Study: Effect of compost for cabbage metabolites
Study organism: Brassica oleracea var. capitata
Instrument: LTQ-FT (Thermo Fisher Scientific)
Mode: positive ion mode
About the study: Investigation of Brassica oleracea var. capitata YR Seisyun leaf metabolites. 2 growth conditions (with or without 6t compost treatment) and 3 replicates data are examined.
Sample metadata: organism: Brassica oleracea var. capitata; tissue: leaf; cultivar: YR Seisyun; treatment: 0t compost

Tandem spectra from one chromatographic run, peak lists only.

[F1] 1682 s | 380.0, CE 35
311.9:100

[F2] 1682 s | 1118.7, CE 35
1102.3:100 1087.2:80 1082.6:73 667.3:43 886.7:41 388.2:39 955.9:37 937.9:35 774.3:32 1101.0:30 441.4:28 989.1:28 710.1:26 630.2:20

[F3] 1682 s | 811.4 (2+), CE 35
736.6:100 680.1:48 788.2:16 1164.6:15 737.4:15 666.1:12 1165.5:10 680.9:9 723.0:8 1221.6:6 1065.6:6 801.7:6 793.3:6 722.3:5

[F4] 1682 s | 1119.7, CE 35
736.7:100 1088.1:73 938.6:63 1101.3:53 731.5:51 957.0:43 1039.8:41 747.0:40 664.3:38 459.4:35 908.5:31 1089.2:29 709.5:29 578.2:25

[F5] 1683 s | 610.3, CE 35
448.2:100 397.3:100 398.3:29 449.3:28 577.3:22 195.2:16 436.2:15 365.2:14 368.2:11 578.3:10 236.3:7 366.3:6 369.3:3 592.2:3

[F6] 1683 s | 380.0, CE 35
311.9:100

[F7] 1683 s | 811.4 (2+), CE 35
736.6:100 680.5:30 679.8:26 788.2:20 1164.5:15 737.5:14 722.7:13 1165.5:12 666.1:11 793.1:8 1065.5:7 801.8:7 727.7:5 794.2:5

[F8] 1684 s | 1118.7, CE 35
920.2:100 685.4:51 1037.3:49 779.4:46 840.3:43 1091.6:36 644.1:34 1043.5:32 1081.8:32 1100.2:32 697.2:27 688.4:23 327.1:20 919.4:16

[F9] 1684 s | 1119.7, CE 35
759.6:100 908.8:84 763.5:73 1076.0:60 981.6:33 1100.5:31 665.4:30 585.6:21 1024.7:17

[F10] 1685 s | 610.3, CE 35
448.2:100 397.2:99 398.2:25 449.3:22 577.3:21 195.1:15 436.2:14 365.2:11 368.2:10 578.3:8 236.2:6 366.2:3 437.2:3 434.1:3

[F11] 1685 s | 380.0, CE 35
312.0:100

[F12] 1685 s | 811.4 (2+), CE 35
737.1:100 736.4:81 680.1:73 788.1:31 1164.5:25 666.1:18 681.0:17 723.1:16 1165.5:15 1065.5:12 793.6:11 1221.5:10 722.4:9 801.6:9
